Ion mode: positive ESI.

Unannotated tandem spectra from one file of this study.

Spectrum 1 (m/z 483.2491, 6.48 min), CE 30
69.0454 [100]
119.0858 [18]
349.1130 [3]
415.2112 [3]
135.0806 [3]
215.0401 [3]
233.0505 [2]
209.2032 [2]
209.2047 [2]
209.2080 [1]
209.2063 [1]
107.0861 [1]
147.0137 [1]
233.0518 [1]

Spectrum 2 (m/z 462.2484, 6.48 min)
458.2542 [100]
460.2550 [27]
459.2576 [25]
462.2487 [18]

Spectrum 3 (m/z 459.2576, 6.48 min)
415.2120 [100]
432.2384 [48]
416.2137 [27]
437.1929 [19]
433.2411 [13]
453.1676 [5]
438.1963 [5]
417.2164 [5]
209.1537 [3]
281.1384 [3]
446.2537 [2]
434.2439 [2]
201.0083 [2]
454.1711 [1]

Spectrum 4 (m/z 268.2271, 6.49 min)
268.2271 [100]

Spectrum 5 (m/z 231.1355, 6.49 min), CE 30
231.1356 [100]
84.9603 [54]
192.9104 [36]
210.9219 [20]
83.8972 [20]
114.1422 [18]
206.8344 [17]

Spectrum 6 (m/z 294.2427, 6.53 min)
294.2427 [100]

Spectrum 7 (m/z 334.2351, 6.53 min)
334.2351 [100]

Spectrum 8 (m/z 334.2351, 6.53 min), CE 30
334.2347 [100]
209.2038 [1]
316.2242 [1]
208.0130 [1]
106.0579 [1]
303.9230 [1]
217.8558 [1]
157.0724 [1]
283.7209 [1]
185.0880 [1]
196.0133 [1]
99.9204 [1]
295.0312 [1]
240.9305 [1]

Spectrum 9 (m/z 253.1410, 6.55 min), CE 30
253.1408 [100]
211.0933 [9]
197.1168 [9]
238.9498 [8]
133.0649 [8]
95.0857 [8]
209.8731 [7]
184.8894 [7]
117.9907 [7]
220.2059 [7]
250.2231 [6]
68.9318 [6]
161.8327 [6]
232.9956 [6]

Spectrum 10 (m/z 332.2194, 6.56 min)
332.2195 [100]

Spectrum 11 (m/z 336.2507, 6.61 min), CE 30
336.2503 [100]
202.7960 [3]
220.8605 [3]
302.0654 [3]

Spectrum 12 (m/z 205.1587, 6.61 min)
205.1588 [100]

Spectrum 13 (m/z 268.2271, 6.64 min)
268.2271 [100]

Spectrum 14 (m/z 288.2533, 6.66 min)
288.2533 [100]

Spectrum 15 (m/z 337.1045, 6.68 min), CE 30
337.1042 [100]
290.2839 [7]
193.7979 [6]
225.8024 [5]
68.9630 [5]
186.8334 [5]
140.9718 [5]
299.2961 [5]
85.9275 [5]
106.8640 [5]
295.7249 [5]
152.0446 [5]
227.9900 [5]
74.9716 [5]

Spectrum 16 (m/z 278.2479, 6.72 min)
278.2479 [100]

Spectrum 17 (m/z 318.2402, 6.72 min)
318.2403 [100]

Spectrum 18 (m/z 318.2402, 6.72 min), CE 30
318.2399 [100]
254.8884 [5]
209.2028 [4]
226.8933 [3]
273.2480 [2]
63.0333 [2]
229.0753 [2]
195.1982 [2]
245.8085 [2]
52.0626 [2]
247.3115 [2]
314.7430 [2]
299.1696 [2]
244.2961 [2]

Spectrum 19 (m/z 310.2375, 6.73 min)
310.2375 [100]

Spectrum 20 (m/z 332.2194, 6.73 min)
332.2195 [100]

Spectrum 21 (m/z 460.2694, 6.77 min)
460.2694 [100]

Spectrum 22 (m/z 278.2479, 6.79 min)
278.2479 [100]

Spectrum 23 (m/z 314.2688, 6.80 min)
314.2689 [100]

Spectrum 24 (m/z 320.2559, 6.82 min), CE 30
320.2557 [100]
209.2041 [8]
107.0110 [5]
123.0388 [5]
303.0607 [4]
167.8657 [4]
112.8670 [4]
289.1385 [4]
157.0950 [4]
133.8707 [4]
121.8996 [3]
100.0495 [3]

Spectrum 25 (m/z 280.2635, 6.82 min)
280.2635 [100]

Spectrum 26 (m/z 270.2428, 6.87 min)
270.2428 [100]

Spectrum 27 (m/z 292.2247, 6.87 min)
292.2247 [100]

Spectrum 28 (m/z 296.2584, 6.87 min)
296.2583 [100]

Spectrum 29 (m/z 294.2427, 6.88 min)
294.2427 [100]

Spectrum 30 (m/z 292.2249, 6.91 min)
292.2251 [100]

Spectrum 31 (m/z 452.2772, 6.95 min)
452.2773 [100]

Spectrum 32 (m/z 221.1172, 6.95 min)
221.1172 [100]

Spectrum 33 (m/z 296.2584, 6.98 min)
296.2584 [100]

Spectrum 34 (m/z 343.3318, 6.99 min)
343.3318 [100]

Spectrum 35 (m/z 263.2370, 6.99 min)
263.2370 [100]

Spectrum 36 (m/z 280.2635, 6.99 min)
280.2635 [100]

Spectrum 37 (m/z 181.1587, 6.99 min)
181.1587 [100]

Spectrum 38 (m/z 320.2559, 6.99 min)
320.2559 [100]

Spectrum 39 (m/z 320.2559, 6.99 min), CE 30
320.2556 [100]
80.0625 [1]
209.2050 [1]

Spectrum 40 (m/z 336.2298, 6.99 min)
336.2298 [100]
334.2351 [91]

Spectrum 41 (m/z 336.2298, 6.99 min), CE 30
336.2287 [100]
198.2008 [37]
99.1171 [36]
160.1225 [35]
295.1863 [35]
198.1878 [33]
109.0592 [32]
141.0439 [32]
126.9586 [30]
102.0572 [28]

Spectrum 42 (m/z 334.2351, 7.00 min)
334.2351 [100]

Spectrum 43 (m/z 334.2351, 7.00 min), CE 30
334.2349 [100]
100.0064 [1]
140.8182 [1]
197.2528 [1]
301.2899 [1]
118.1109 [1]
96.9027 [1]
313.7898 [1]
90.1064 [1]
171.9864 [1]
200.2422 [1]
99.1331 [1]

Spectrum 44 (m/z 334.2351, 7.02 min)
334.2351 [100]

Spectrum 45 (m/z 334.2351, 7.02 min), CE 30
334.2347 [100]
324.7051 [2]
180.8191 [2]
80.0319 [2]
209.2005 [2]
173.8787 [2]
217.7518 [2]
83.1179 [2]
85.0579 [2]
164.8475 [2]
207.1918 [2]
274.2191 [2]
112.1190 [2]
65.9667 [2]

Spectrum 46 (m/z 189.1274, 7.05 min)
189.1273 [100]

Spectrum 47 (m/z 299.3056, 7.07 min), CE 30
282.2789 [100]
299.3054 [17]
61.0766 [2]
57.0705 [2]
203.7790 [1]
219.1975 [1]
71.0740 [1]
68.0059 [1]
209.2023 [1]
263.9594 [1]
145.0507 [1]
52.0212 [1]
173.8263 [1]
140.0831 [1]

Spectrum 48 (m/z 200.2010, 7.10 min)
200.2010 [100]

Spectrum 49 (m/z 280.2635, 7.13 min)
280.2635 [100]

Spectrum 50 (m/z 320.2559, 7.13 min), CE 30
320.2556 [100]
80.0626 [1]
209.2036 [1]
256.8880 [1]
88.9013 [1]
293.6773 [1]
212.9207 [1]
227.9738 [1]
293.0987 [1]
158.9243 [1]
261.3004 [1]
309.8642 [1]
266.0205 [1]
110.8671 [1]

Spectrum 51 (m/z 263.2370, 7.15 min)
263.2370 [100]

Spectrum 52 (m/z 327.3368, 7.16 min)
327.3369 [100]

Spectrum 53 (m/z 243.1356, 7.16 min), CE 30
243.1354 [100]
131.9742 [14]
113.9638 [12]
106.9614 [7]
72.9377 [6]
129.9098 [6]
67.9771 [6]
166.8938 [6]
175.0171 [6]
165.8348 [5]
130.0250 [5]
237.9082 [5]
133.9131 [5]
70.9927 [5]

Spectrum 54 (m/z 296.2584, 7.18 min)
296.2584 [100]

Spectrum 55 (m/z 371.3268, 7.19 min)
371.3269 [100]

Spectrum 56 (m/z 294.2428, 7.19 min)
294.2428 [100]

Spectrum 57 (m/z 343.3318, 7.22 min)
343.3318 [100]

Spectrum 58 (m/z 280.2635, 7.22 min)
280.2635 [100]

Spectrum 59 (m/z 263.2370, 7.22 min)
263.2370 [100]

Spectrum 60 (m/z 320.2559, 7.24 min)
320.2559 [100]

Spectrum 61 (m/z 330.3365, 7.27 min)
330.3365 [100]

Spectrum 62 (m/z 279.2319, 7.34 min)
279.2320 [100]

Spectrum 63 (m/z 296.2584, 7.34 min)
296.2585 [100]

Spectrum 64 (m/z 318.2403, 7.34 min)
318.2404 [100]

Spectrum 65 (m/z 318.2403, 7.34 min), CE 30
318.2400 [100]
318.2834 [1]

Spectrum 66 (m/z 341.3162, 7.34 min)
341.3162 [100]

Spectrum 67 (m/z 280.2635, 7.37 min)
280.2635 [100]

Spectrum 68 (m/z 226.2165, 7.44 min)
226.2165 [100]

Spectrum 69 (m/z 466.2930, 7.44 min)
466.2929 [100]

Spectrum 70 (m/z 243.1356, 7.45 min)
243.1355 [100]

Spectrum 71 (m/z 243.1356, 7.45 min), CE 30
243.1354 [100]
131.9743 [6]
113.9639 [5]
209.2060 [3]
72.9377 [3]
84.9602 [3]
209.2003 [3]
209.2073 [2]
192.9090 [2]
162.9653 [2]
219.8758 [2]
90.1234 [2]
122.9539 [2]
159.9693 [2]

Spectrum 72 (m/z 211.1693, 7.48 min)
211.1693 [100]

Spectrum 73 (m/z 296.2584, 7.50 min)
296.2585 [100]

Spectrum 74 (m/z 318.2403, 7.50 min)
318.2403 [100]

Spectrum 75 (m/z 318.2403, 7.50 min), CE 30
318.2400 [100]
79.5585 [1]

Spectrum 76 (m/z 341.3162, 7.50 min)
341.3162 [100]

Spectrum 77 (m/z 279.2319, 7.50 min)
279.2319 [100]

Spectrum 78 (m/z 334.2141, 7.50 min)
334.2142 [100]

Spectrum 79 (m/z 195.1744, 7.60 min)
195.1744 [100]

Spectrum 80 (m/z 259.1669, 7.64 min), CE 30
259.1667 [100]
225.8861 [86]
235.8702 [37]
253.8810 [37]
215.9014 [35]
235.8954 [33]
207.8758 [32]
111.1170 [27]
213.1482 [25]
253.9056 [22]
208.8828 [20]
197.8901 [18]
180.8887 [18]
174.7897 [15]

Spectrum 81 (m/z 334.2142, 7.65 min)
334.2141 [100]

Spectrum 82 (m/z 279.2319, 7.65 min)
279.2319 [100]

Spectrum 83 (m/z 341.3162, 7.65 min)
341.3162 [100]

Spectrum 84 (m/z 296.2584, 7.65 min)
296.2585 [100]

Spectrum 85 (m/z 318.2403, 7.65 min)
318.2403 [100]

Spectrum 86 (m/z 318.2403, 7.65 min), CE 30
318.2400 [100]
262.1436 [1]

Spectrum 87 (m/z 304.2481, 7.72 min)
304.2481 [100]

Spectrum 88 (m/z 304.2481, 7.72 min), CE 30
226.8934 [100]
280.8674 [49]
208.8829 [29]
298.8779 [21]
113.0599 [19]
209.2044 [14]
180.8878 [12]
209.2010 [11]
209.2024 [10]
197.8920 [10]
254.8883 [10]
215.9016 [9]
209.1983 [9]
198.8983 [8]

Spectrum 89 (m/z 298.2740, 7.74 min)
298.2740 [100]

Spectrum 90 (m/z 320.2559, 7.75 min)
320.2559 [100]

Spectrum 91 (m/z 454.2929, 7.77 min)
454.2929 [100]
